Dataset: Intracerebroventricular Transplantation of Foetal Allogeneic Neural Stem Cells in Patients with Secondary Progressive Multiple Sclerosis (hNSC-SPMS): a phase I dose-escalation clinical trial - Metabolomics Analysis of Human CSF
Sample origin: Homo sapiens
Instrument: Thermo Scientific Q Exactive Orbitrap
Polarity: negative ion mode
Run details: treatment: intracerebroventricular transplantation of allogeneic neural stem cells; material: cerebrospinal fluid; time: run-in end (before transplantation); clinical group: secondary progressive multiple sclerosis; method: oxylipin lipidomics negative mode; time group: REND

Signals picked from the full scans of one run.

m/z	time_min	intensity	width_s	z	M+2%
304.040	2.97	3.5e4	4	-	-
118.926	2.98	4.6e4	5	-	-
250.982	2.99	2.6e4	63	-	-
273.171	2.99	6.3e4	13	-	-
289.070	2.99	6.2e4	8	-	-
304.965	3.01	2.3e4	3	-	-
302.005	3.03	7.4e4	3	-	-
303.003	3.03	5.4e4	3	-	-
347.011	3.03	4.3e4	3	-	-
282.995	3.04	4.9e4	3	-	-
281.137	3.04	4.2e4	7	-	-
127.039	3.04	2.6e4	4	-	-
116.920	3.04	4.2e4	79	-	-
353.161	3.04	2.5e4	3	-	-
218.119	3.05	3.3e4	3	-	-
299.187	3.06	3.8e4	7	-	-
209.067	3.06	3.4e4	74	-	-
181.897	3.06	3.3e4	70	-	-
183.912	3.06	2.6e4	50	-	-
362.173	3.06	2.4e4	2	-	-
211.134	3.07	2.6e4	34	-	-
375.025	3.08	1.9e5	3	1	19
357.014	3.08	9.6e4	3	1	18
211.036	3.08	2.2e4	4	-	-
251.127	3.08	2.3e4	7	-	-
229.144	3.09	1.5e5	6	1	-
315.058	3.11	2.1e5	2	-	-
403.946	3.11	1.6e5	2	1	49
351.035	3.11	1.0e5	2	1	51
413.975	3.11	8.7e4	2	1	-
291.016	3.11	7.3e4	2	-	-
385.022	3.11	4.3e4	3	-	-
439.153	3.11	4.1e4	7	-	-
316.057	3.11	4.1e4	3	-	-
317.055	3.11	3.4e4	2	-	-
359.022	3.11	2.9e4	2	-	-
365.035	3.11	2.1e4	2	-	-
173.118	3.11	9.8e4	21	-	-
161.893	3.11	4.3e4	146	-	-
249.113	3.13	5.5e4	5	-	-
218.119	3.15	5.4e4	3	-	-
256.192	3.15	4.7e4	2	-	-
221.118	3.15	1.2e5	7	-	-
289.106	3.15	3.5e4	6	-	-
252.106	3.15	3.3e4	3	-	-
118.926	3.16	4.9e4	3	-	-
127.039	3.16	2.4e4	5	-	-
259.119	3.18	2.1e4	12	-	-
223.134	3.20	2.7e5	3	1	-
337.164	3.20	2.6e4	3	-	-
315.181	3.21	1.3e5	3	1	-
209.154	3.22	1.4e5	3	1	-
215.165	3.22	6.2e4	12	-	-
321.132	3.22	2.2e4	3	-	-
204.940	3.22	2.2e4	61	-	-
253.145	3.22	6.7e4	4	-	-
180.923	3.22	2.7e4	81	-	-
361.133	3.23	2.5e4	3	-	-
271.192	3.25	2.5e4	8	-	-
297.147	3.25	2.5e4	2	-	-
217.112	3.25	3.3e4	55	-	-
178.948	3.25	2.6e4	84	-	-
118.926	3.26	4.6e4	5	-	-
427.033	3.26	3.3e4	5	-	-
299.027	3.27	3.3e5	6	-	-
193.086	3.27	1.3e5	3	-	-
301.024	3.27	5.9e4	5	-	-
264.030	3.27	2.4e4	40	-	-
413.975	3.27	1.9e5	2	1	-
240.064	3.27	5.6e4	5	-	-
255.055	3.27	5.2e4	2	-	-
293.013	3.27	4.2e4	2	-	-
127.039	3.27	3.3e4	7	-	-
439.923	3.27	3.0e4	3	-	-
441.920	3.27	2.4e4	2	-	-
403.946	3.28	3.0e5	3	1	45
300.043	3.28	2.6e5	2	1	-
316.057	3.28	2.3e5	2	-	-
301.006	3.28	9.9e4	2	-	-
434.991	3.28	9.5e4	2	-	-
301.041	3.28	9.4e4	2	-	-
684.036	3.28	8.7e4	2	1	-
371.975	3.28	7.4e4	2	-	-
370.977	3.28	7.4e4	2	-	-
292.015	3.28	6.4e4	2	-	-
321.030	3.28	6.1e4	2	-	-
297.583	3.28	5.8e4	2	-	-
300.026	3.28	5.6e4	6	-	-
368.977	3.28	5.1e4	2	-	-
246.994	3.28	5.1e4	2	-	-
399.010	3.28	4.5e4	2	-	-
561.976	3.28	4.4e4	2	-	-
405.089	3.28	4.2e4	2	-	-
139.006	3.28	4.0e4	41	-	-
559.996	3.28	3.4e4	2	-	-
431.031	3.28	3.3e4	3	-	-
405.027	3.28	3.2e4	2	-	-
282.995	3.28	3.2e4	3	-	-
283.265	3.28	3.1e4	104	-	-
101.932	3.28	3.0e4	74	-	-
